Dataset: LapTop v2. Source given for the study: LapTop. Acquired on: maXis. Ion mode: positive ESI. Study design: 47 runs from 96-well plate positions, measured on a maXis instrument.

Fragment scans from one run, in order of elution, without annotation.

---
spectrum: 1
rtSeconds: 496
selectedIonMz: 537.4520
moz: [535.396,535.339,534.134,529.886,519.420,497.262,489.332,479.798,471.333,370.206,368.910,229.801,173.133,158.959]
abundance: [100,13,17,12,13,18,11,11,11,11,11,11,14,12]

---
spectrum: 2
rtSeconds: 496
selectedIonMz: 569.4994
moz: [567.414,382.995,343.223,317.171,317.086,315.159,299.938,226.954,208.067,158.956,153.087,151.108,111.079,97.014]
abundance: [14,6,6,100,7,8,7,6,6,7,6,6,6,6]

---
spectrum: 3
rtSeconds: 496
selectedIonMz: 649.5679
moz: [647.778,647.485,647.439,646.444,611.930,605.422,421.673,393.251,391.248,309.036,233.118,219.062,159.072,107.085]
abundance: [25,100,95,26,22,21,21,25,53,21,24,20,23,27]

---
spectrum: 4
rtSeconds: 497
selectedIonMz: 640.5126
moz: [638.446,638.075,637.569,637.527,637.457,611.922,537.392,494.841,386.254,385.235,317.189,211.093,209.076,173.063]
abundance: [74,58,71,57,100,57,43,39,45,71,40,49,97,38]

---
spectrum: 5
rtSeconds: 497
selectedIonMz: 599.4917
moz: [597.450,597.417,596.461,596.396,347.222,346.204,345.203,319.191,318.177,317.174,249.228,226.952,215.907,133.106]
abundance: [6,6,6,9,9,4,14,13,11,100,4,4,4,4]

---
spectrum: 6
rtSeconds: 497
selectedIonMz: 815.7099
moz: [813.585,812.523,702.493,561.330,559.324,515.284,486.289,374.217,343.186,301.140,261.146,254.743,226.955,147.078]
abundance: [71,61,69,68,75,70,81,63,100,71,78,65,71,84]

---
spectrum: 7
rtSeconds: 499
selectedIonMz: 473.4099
moz: [473.410,471.499,471.386,463.754,419.515,360.718,347.920,342.283,301.235,290.909,215.124,186.103,184.919,152.081]
abundance: [100,12,7,12,11,7,12,9,9,13,8,8,12,14]

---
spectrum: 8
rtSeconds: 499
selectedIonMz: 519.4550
moz: [519.457,517.442,503.446,471.422,408.284,276.295,263.182,235.154,234.146,233.140,187.173,177.107,133.141,46.073]
abundance: [57,32,12,8,10,8,8,62,39,100,8,7,9,8]

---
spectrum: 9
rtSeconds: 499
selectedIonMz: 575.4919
moz: [575.487,573.475,531.440,395.409,320.226,319.222,318.214,317.206,301.210,260.201,260.162,251.227,183.998,152.830]
abundance: [92,29,6,6,15,100,7,27,7,5,5,6,6,5]

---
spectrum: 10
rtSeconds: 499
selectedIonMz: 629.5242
moz: [627.528,626.998,626.509,457.373,411.415,375.265,361.233,347.257,345.238,261.179,214.171,185.157,173.170,115.124]
abundance: [100,27,45,29,29,39,39,36,33,34,28,32,48,35]

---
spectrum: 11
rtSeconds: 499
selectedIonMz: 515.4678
moz: [513.448,407.284,335.266,307.138,261.176,255.087,235.157,234.144,233.140,201.035,175.051,125.073,105.082,89.015]
abundance: [20,20,11,9,22,10,16,11,100,10,9,10,12,9]

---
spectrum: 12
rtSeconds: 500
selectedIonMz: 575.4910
moz: [573.503,542.403,320.244,319.291,319.239,317.223,259.210,226.991,223.121,188.945,153.097,149.119,107.069,105.980]
abundance: [20,6,48,16,100,25,10,6,6,6,7,6,6,6]

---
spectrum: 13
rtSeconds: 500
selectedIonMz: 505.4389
moz: [503.486,503.445,503.397,363.974,351.293,301.182,263.206,249.192,225.152,198.002,177.077,128.966,95.102,91.065]
abundance: [76,83,76,78,85,76,87,72,98,94,85,89,100,70]

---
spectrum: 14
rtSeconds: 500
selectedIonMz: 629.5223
moz: [627.565,626.544,375.318,375.282,361.289,347.316,347.272,345.257,232.255,214.191,185.169,174.183,173.182,123.066]
abundance: [100,45,39,51,25,25,46,31,27,54,29,27,70,24]

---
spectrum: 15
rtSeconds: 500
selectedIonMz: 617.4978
moz: [615.520,599.606,397.463,361.342,361.294,361.255,359.233,347.277,334.226,333.259,333.221,331.209,240.997,233.115]
abundance: [35,28,18,19,30,54,27,19,20,33,100,25,42,39]

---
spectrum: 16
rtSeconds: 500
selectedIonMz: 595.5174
moz: [593.518,569.504,520.490,457.364,400.181,365.204,344.269,341.252,317.219,313.250,200.181,197.117,151.103,103.070]
abundance: [100,20,20,22,29,23,22,25,49,51,25,24,21,20]

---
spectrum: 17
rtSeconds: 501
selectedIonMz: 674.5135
moz: [672.599,671.577,642.048,641.549,641.047,640.546,537.482,417.290,317.227,233.114,226.990,223.130,198.004,158.989]
abundance: [30,39,19,41,100,80,25,27,16,13,19,14,19,13]

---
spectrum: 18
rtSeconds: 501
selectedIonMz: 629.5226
moz: [629.514,627.500,625.960,485.363,447.319,430.311,429.299,427.324,377.258,369.274,345.221,243.188,231.216,173.163]
abundance: [100,36,18,23,20,19,24,23,18,20,48,20,29,56]

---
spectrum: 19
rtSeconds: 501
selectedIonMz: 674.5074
moz: [674.510,672.531,672.519,671.533,641.481,640.978,640.478,639.476,537.427,417.240,391.267,337.115,317.187,226.962]
abundance: [20,9,21,21,30,71,100,10,9,13,9,9,8,9]

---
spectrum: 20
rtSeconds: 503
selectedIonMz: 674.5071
moz: [672.983,672.484,671.498,671.459,641.948,641.446,640.944,640.443,639.444,419.240,417.225,411.362,389.281,265.961]
abundance: [5,11,13,9,13,39,66,100,5,5,23,4,6,4]

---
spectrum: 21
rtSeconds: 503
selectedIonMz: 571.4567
moz: [569.433,567.881,459.344,457.331,417.327,416.319,415.316,319.182,318.182,317.218,317.171,315.162,299.160,149.103]
abundance: [25,18,23,25,20,56,90,18,19,21,100,21,22,24]

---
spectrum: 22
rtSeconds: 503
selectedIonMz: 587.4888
moz: [585.462,585.401,585.350,553.367,377.290,345.321,333.207,331.189,317.173,307.185,306.177,305.170,164.160,107.089]
abundance: [36,23,17,15,16,16,23,18,100,44,16,22,16,16]

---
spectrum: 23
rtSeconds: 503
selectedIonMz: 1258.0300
moz: [927.463,819.585,811.595,793.380,767.337,530.398,469.926,460.259,397.100,369.035,362.922,352.893,271.087,226.956]
abundance: [57,57,77,56,63,63,71,70,65,76,63,100,63,66]

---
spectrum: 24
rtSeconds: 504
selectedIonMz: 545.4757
moz: [543.407,289.176,275.163,267.157,263.151,262.151,261.146,236.080,221.157,146.105,135.114,119.084,111.083,109.064]
abundance: [4,4,4,3,7,15,100,3,3,3,4,5,3,3]

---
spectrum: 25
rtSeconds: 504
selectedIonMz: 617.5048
moz: [615.444,614.438,502.318,361.238,359.184,333.168,331.150,305.338,293.179,274.893,249.084,223.098,95.085,61.943]
abundance: [100,46,33,43,40,31,51,35,33,31,36,31,35,33]

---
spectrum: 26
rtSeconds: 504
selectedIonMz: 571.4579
moz: [571.452,569.428,569.310,568.423,415.324,319.186,317.174,289.170,261.145,253.158,226.952,201.096,119.086,76.963]
abundance: [49,25,17,16,51,33,100,15,32,16,14,15,14,17]

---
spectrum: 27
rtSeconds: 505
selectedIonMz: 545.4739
moz: [543.399,323.224,303.181,290.182,289.178,266.836,263.162,262.149,261.146,233.107,223.160,177.115,137.095,109.076]
abundance: [7,6,6,7,12,6,6,22,100,5,5,6,6,5]

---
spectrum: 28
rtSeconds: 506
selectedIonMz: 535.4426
moz: [533.412,489.362,470.374,456.382,372.436,339.116,334.663,300.042,291.185,268.156,261.152,234.138,198.971,129.996]
abundance: [100,69,97,81,74,85,71,79,82,76,85,74,85,68]

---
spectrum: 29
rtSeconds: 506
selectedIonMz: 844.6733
moz: [843.087,842.611,842.591,842.580,842.102,841.594,646.476,645.436,585.335,506.337,362.916,265.965,226.961,215.156]
abundance: [81,73,42,100,26,91,25,26,36,26,36,38,26,34]

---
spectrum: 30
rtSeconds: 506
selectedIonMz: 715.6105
moz: [713.504,661.452,562.866,463.209,461.283,433.225,343.231,307.228,295.225,287.085,245.157,226.975,226.957,151.106]
abundance: [100,40,38,42,67,53,56,38,40,60,39,39,40,38]

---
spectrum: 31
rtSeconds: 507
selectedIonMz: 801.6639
moz: [799.555,645.447,602.381,547.351,545.344,543.293,517.268,515.349,501.337,402.244,351.210,262.265,175.075,158.965]
abundance: [100,31,31,37,28,32,55,28,32,31,56,31,32,40]

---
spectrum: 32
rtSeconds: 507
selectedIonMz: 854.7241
moz: [852.619,852.577,851.735,850.540,715.493,701.482,601.317,572.378,571.403,569.361,561.399,445.260,287.044,262.120]
abundance: [82,100,48,52,63,52,75,65,52,49,63,53,48,77]

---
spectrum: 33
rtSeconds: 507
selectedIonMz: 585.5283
moz: [583.449,583.388,389.053,348.213,331.217,330.218,329.214,317.171,302.185,301.231,301.185,247.088,173.078,107.968]
abundance: [24,15,15,23,14,17,23,100,22,15,49,15,15,14]

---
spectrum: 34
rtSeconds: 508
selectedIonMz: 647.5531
moz: [645.482,644.767,644.465,577.440,393.255,392.238,391.247,389.227,361.234,359.183,305.174,234.079,220.069,158.966]
abundance: [47,9,11,9,10,23,100,17,17,9,9,9,9,9]

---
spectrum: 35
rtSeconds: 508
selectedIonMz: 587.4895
moz: [585.466,585.349,584.465,347.218,333.205,331.185,328.209,319.187,318.177,317.173,307.186,291.197,235.137,151.046]
abundance: [48,8,8,10,13,14,8,12,25,100,17,8,11,7]

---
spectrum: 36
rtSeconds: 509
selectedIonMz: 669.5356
moz: [667.536,667.495,667.453,666.558,666.474,603.468,417.227,415.314,401.230,389.219,343.221,283.269,226.950,158.964]
abundance: [61,54,74,29,45,30,100,42,28,33,36,40,45,34]

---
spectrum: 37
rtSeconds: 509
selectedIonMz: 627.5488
moz: [625.438,624.427,603.701,561.459,447.353,386.235,375.262,375.224,371.232,347.218,345.203,343.187,333.172,181.085]
abundance: [43,19,13,11,12,14,11,11,22,20,100,16,15,12]

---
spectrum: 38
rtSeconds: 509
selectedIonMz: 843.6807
moz: [842.032,841.924,841.586,841.470,840.987,840.601,839.591,707.498,587.356,585.336,576.936,575.430,304.987,226.953]
abundance: [44,48,100,43,27,42,31,27,30,38,49,27,28,36]

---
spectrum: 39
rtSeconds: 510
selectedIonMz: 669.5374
moz: [667.759,667.609,667.515,666.606,647.509,603.522,418.274,417.258,415.353,401.259,385.263,362.963,311.328,226.971]
abundance: [33,37,52,38,36,47,52,91,41,38,32,37,32,100]

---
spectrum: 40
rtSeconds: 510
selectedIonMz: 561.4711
moz: [561.463,559.632,559.454,377.290,322.206,319.196,307.217,303.228,301.209,283.202,279.186,249.132,175.043,147.146]
abundance: [100,8,9,7,8,8,7,9,7,7,11,12,9,9]

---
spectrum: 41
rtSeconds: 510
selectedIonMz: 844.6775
moz: [844.669,843.127,842.670,841.735,841.660,770.616,714.576,610.378,532.443,416.836,259.228,247.192,226.972,158.983]
abundance: [100,5,14,7,14,4,5,4,6,4,5,4,10,5]

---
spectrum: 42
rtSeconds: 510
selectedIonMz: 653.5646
moz: [653.560,651.557,650.544,605.485,604.023,401.264,399.248,371.271,342.244,337.137,317.202,313.233,241.129,158.975]
abundance: [83,22,11,10,9,100,17,54,9,10,11,16,11,11]

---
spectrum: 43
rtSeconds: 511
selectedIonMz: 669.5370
moz: [668.010,667.551,667.198,666.544,666.019,665.871,647.842,576.557,417.259,385.241,365.176,283.319,265.984,226.971]
abundance: [44,100,51,92,37,34,37,43,58,36,75,33,37,84]

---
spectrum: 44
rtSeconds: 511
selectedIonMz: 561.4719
moz: [559.435,558.537,546.119,495.429,349.225,312.344,305.205,303.187,275.145,266.242,253.165,226.972,166.104,149.136]
abundance: [100,44,46,55,57,45,44,52,49,48,45,47,66,45]

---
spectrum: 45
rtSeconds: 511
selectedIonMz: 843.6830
moz: [841.715,841.655,841.168,840.777,840.649,840.629,839.640,659.527,654.933,430.948,366.175,364.962,257.103,226.970]
abundance: [77,100,36,27,46,28,35,31,30,42,28,25,27,30]

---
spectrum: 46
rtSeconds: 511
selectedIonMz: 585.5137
moz: [585.510,583.508,582.486,344.259,330.239,329.286,329.238,328.266,317.199,303.228,254.223,217.076,133.111,105.079]
abundance: [36,28,20,14,39,15,100,14,19,17,14,19,15,15]

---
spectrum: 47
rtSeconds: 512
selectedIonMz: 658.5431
moz: [657.041,656.526,656.002,655.524,654.555,405.250,404.275,403.276,402.267,401.265,399.244,318.203,317.201,173.164]
abundance: [5,6,5,8,9,5,5,11,36,100,5,5,10,5]

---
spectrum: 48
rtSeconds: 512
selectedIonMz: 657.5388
moz: [655.588,655.498,655.458,654.965,654.497,654.447,404.230,403.235,402.233,401.230,399.208,349.166,311.228,233.076]
abundance: [3,4,4,3,4,7,3,7,22,100,4,3,3,2]

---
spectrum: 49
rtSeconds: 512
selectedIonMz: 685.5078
moz: [683.561,683.488,681.530,617.423,431.270,431.240,430.262,429.260,417.224,405.230,403.243,402.234,401.228,343.220]
abundance: [67,46,43,35,64,43,33,69,41,48,73,55,100,51]

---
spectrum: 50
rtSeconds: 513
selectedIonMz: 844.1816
moz: [842.591,841.658,841.594,840.331,838.513,808.552,777.551,666.771,585.450,391.202,385.245,362.929,265.960,226.952]
abundance: [49,30,100,22,24,35,23,24,21,33,23,21,25,45]

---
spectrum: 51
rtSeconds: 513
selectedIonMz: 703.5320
moz: [701.503,700.492,699.512,671.487,670.968,670.467,669.966,669.464,445.257,430.916,417.221,365.139,294.939,226.953]
abundance: [62,11,11,17,24,36,89,100,10,20,12,15,10,20]

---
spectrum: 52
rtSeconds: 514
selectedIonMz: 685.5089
moz: [683.479,682.572,654.947,620.440,445.311,429.261,427.241,403.244,402.236,401.229,361.236,345.203,226.958,158.966]
abundance: [37,14,19,17,13,47,16,52,22,100,15,15,16,19]

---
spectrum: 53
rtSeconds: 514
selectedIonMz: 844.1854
moz: [842.585,841.584,822.921,822.265,809.558,779.568,775.540,615.429,587.345,477.405,362.926,226.948,183.884,158.960]
abundance: [47,100,23,33,23,25,36,24,26,23,30,75,23,23]

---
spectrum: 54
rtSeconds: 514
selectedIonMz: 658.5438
moz: [656.478,655.475,655.449,654.949,619.436,495.267,403.244,402.232,401.227,400.221,399.219,185.136,173.154,115.112]
abundance: [13,14,14,11,11,11,12,19,100,9,10,11,32,13]

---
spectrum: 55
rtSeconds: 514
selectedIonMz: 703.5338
moz: [701.495,701.418,700.512,700.469,699.513,671.464,670.971,670.471,669.964,669.466,417.223,365.133,226.950,158.964]
abundance: [26,7,8,9,7,8,14,53,73,100,9,12,27,7]

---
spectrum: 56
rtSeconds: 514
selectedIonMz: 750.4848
moz: [748.523,712.386,711.377,710.384,709.381,695.342,694.348,693.347,685.435,669.965,669.467,653.328,387.206,331.143]
abundance: [13,32,48,38,100,17,11,25,16,9,15,11,20,16]

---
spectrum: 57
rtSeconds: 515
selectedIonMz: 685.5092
moz: [683.508,683.499,682.494,682.456,681.513,620.437,431.267,429.264,405.205,403.243,402.235,401.232,399.222,345.198]
abundance: [25,20,22,22,19,19,21,53,20,35,42,100,20,29]

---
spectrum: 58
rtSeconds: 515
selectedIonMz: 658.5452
moz: [656.472,655.445,654.938,495.263,485.338,429.280,411.353,403.235,402.232,401.230,399.218,214.155,173.157,115.112]
abundance: [8,17,8,8,8,7,12,8,33,100,7,9,13,10]

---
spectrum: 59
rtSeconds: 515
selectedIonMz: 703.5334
moz: [701.494,701.217,700.529,700.492,670.969,670.469,669.967,669.858,669.569,669.464,663.452,430.913,417.226,226.953]
abundance: [28,5,5,7,14,40,78,5,6,100,8,6,6,15]

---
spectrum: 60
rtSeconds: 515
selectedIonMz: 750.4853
moz: [748.515,747.524,746.555,712.381,711.383,710.380,709.379,695.346,694.356,693.347,686.434,685.437,669.476,387.210]
abundance: [15,9,9,16,60,40,100,9,11,14,10,14,12,10]

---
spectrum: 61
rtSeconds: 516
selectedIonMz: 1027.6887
moz: [1027.679,1025.715,1024.750,811.580,729.521,686.438,685.432,367.148,366.139,365.137,248.224,243.097,226.951,158.968]
abundance: [5,3,3,3,3,7,16,4,27,100,3,4,5,6]

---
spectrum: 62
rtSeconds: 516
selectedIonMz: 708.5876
moz: [706.156,705.994,670.974,670.466,669.980,663.450,608.385,607.392,551.324,496.273,495.266,439.205,383.138,365.137]
abundance: [22,22,41,41,25,36,29,62,48,28,100,61,22,48]

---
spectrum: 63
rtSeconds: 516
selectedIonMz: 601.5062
moz: [599.444,409.286,347.225,345.202,319.184,318.175,317.214,317.173,315.155,240.756,226.954,219.055,175.075,129.990]
abundance: [13,7,16,11,8,24,9,100,9,6,14,11,7,7]

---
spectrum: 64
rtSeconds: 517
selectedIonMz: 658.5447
moz: [656.455,655.498,655.442,654.947,607.396,551.331,495.264,439.202,402.237,401.295,401.229,371.243,214.157,173.154]
abundance: [13,9,11,8,11,9,8,7,22,7,100,6,10,12]

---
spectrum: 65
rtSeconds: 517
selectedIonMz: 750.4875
moz: [748.518,747.528,712.385,711.379,710.384,709.380,695.346,694.350,693.355,685.432,669.961,669.467,471.151,331.146]
abundance: [14,6,15,55,50,100,13,6,11,16,9,7,12,9]

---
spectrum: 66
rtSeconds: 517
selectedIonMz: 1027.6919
moz: [1027.698,1025.719,687.446,686.456,686.450,685.436,367.143,366.139,365.136,363.180,265.965,243.099,226.949,158.963]
abundance: [7,4,3,8,4,14,6,18,100,3,3,6,5,3]

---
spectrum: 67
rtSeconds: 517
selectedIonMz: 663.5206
moz: [661.485,660.478,607.391,553.332,552.330,551.325,497.307,496.273,495.267,440.201,439.201,383.142,365.139,327.078]
abundance: [33,33,25,19,27,61,19,66,100,29,54,62,19,63]

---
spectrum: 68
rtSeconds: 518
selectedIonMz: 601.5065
moz: [599.482,599.461,347.245,346.222,345.222,320.212,319.206,318.194,317.190,315.175,303.161,229.116,200.969,147.164]
abundance: [13,8,9,8,12,5,17,43,100,9,6,5,6,7]

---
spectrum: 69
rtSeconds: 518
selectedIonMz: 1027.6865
moz: [1025.730,1023.766,686.477,685.479,367.219,367.168,366.160,365.244,365.218,365.156,362.251,249.161,243.117,226.968]
abundance: [4,6,9,11,7,4,39,6,5,100,5,5,5,5]

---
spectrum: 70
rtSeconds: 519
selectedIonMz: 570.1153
moz: [567.476,567.433,566.917,565.876,565.521,523.729,454.233,364.158,315.174,301.193,299.175,226.964,214.164,158.972]
abundance: [38,41,27,26,29,31,32,29,31,35,27,100,24,74]

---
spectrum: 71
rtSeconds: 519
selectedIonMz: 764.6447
moz: [762.555,761.607,728.057,699.524,602.546,513.357,486.321,485.320,482.332,429.288,401.298,348.309,289.128,252.149]
abundance: [48,68,55,52,48,40,94,44,100,47,39,71,47,52]

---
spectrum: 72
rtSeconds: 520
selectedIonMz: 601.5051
moz: [599.469,365.202,345.225,319.214,318.240,318.195,317.314,317.191,297.941,259.772,245.964,163.158,147.118,77.918]
abundance: [6,5,9,5,4,19,4,100,3,4,4,4,3,5]

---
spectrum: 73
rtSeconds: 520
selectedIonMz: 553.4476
moz: [551.514,551.453,551.402,550.666,315.195,314.201,313.199,312.194,309.156,297.296,263.216,262.249,254.212,197.190]
abundance: [12,10,8,12,11,27,100,7,7,8,16,7,9,7]

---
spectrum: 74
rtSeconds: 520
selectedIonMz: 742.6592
moz: [739.578,544.553,487.324,485.318,401.257,385.250,345.225,280.282,265.975,263.274,262.267,261.155,250.271,226.968]
abundance: [17,16,13,40,16,12,18,36,12,15,100,13,24,19]

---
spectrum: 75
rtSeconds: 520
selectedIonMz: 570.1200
moz: [568.505,566.920,493.743,480.292,331.248,329.220,327.112,289.195,228.977,226.965,217.135,159.146,158.969,147.127]
abundance: [29,40,33,30,32,32,40,31,28,100,28,32,39,28]

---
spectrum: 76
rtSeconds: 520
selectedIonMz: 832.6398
moz: [832.650,830.653,829.640,801.513,766.624,765.605,764.606,690.019,632.496,573.401,520.360,436.349,237.125,107.100]
abundance: [29,23,26,12,21,42,100,11,11,10,11,10,11,11]

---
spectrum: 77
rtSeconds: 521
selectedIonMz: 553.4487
moz: [551.622,394.754,350.172,315.187,314.184,313.181,312.171,299.157,298.346,272.048,263.200,139.072,128.959,54.080]
abundance: [3,3,3,4,22,100,4,2,4,3,7,2,2,2]

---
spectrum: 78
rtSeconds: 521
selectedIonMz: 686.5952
moz: [684.553,684.491,683.487,667.125,621.460,554.384,553.394,431.283,430.266,429.267,401.227,313.187,226.952,209.080]
abundance: [40,45,86,49,39,36,100,42,36,71,71,56,35,38]

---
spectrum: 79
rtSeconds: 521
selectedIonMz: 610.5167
moz: [608.452,607.935,607.439,590.064,576.908,359.220,339.050,331.206,331.151,284.262,260.115,259.173,257.113,192.173]
abundance: [47,48,100,43,41,60,43,45,40,40,39,50,46,46]

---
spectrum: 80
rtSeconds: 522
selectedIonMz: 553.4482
moz: [551.384,551.307,465.279,315.177,314.241,314.187,313.181,268.991,263.196,194.086,190.855,142.941,142.000,97.063]
abundance: [5,6,5,10,4,24,100,5,15,5,6,8,5,6]

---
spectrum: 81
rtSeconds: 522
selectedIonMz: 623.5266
moz: [621.449,620.453,587.416,554.411,553.397,395.368,337.113,317.174,313.180,297.299,235.165,226.940,211.094,209.085]
abundance: [100,10,10,10,12,21,10,16,12,11,9,12,32,10]

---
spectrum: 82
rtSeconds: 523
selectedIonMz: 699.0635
moz: [697.549,697.484,695.555,695.514,669.468,629.459,474.491,417.221,384.277,362.926,285.256,226.948,165.158,149.101]
abundance: [28,100,23,23,27,20,18,19,16,26,16,41,16,19]

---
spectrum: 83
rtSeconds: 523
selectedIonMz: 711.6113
moz: [708.522,707.502,646.461,645.448,644.444,643.423,613.907,431.275,429.275,401.231,372.238,366.143,233.074,164.920]
abundance: [51,37,38,40,73,67,38,88,63,96,40,44,47,100]

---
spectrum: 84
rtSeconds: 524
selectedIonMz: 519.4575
moz: [519.460,516.373,461.286,264.167,263.163,261.182,232.159,182.144,172.998,160.135,156.087,151.113,144.093,136.117]
abundance: [12,7,8,14,100,6,6,6,8,6,7,7,6,6]

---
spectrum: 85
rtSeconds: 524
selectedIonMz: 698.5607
moz: [696.972,696.649,695.512,693.505,658.184,498.525,446.266,445.256,417.224,386.299,362.922,324.997,321.158,226.951]
abundance: [24,20,26,20,19,20,22,22,47,22,39,21,19,100]

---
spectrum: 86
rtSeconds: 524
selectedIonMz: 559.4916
moz: [557.442,557.426,481.386,325.097,303.192,277.173,277.120,276.163,275.214,275.163,262.151,261.144,119.084,91.055]
abundance: [17,14,15,13,13,13,14,18,17,100,22,31,14,13]

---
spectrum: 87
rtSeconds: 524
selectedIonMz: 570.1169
moz: [568.436,568.394,567.440,556.826,545.059,539.138,531.225,417.353,295.226,291.203,287.167,226.953,158.982,158.963]
abundance: [55,42,100,46,46,66,51,49,55,68,56,68,41,84]

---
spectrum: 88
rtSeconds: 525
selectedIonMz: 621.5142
moz: [619.458,619.409,618.484,601.750,451.353,434.350,433.340,433.334,363.206,362.241,336.190,211.093,201.237,164.920]
abundance: [100,46,51,36,36,41,36,49,33,52,35,100,33,39]

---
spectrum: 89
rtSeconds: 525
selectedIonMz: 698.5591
moz: [696.986,696.665,696.576,696.520,696.168,695.714,695.532,694.515,661.965,633.479,417.220,415.245,362.929,226.953]
abundance: [100,44,48,65,39,40,74,59,36,39,81,51,39,48]

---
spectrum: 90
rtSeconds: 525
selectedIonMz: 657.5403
moz: [654.498,539.734,515.364,415.331,405.248,403.239,402.236,401.231,375.241,273.083,254.826,245.144,109.108,109.062]
abundance: [4,3,3,3,4,14,33,100,6,3,3,5,3,5]

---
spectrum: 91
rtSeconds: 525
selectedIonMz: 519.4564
moz: [475.393,385.322,382.194,349.705,277.746,273.136,264.164,263.163,229.196,219.172,217.122,184.884,149.164,137.128]
abundance: [9,8,8,9,8,8,18,100,10,9,13,8,8,10]
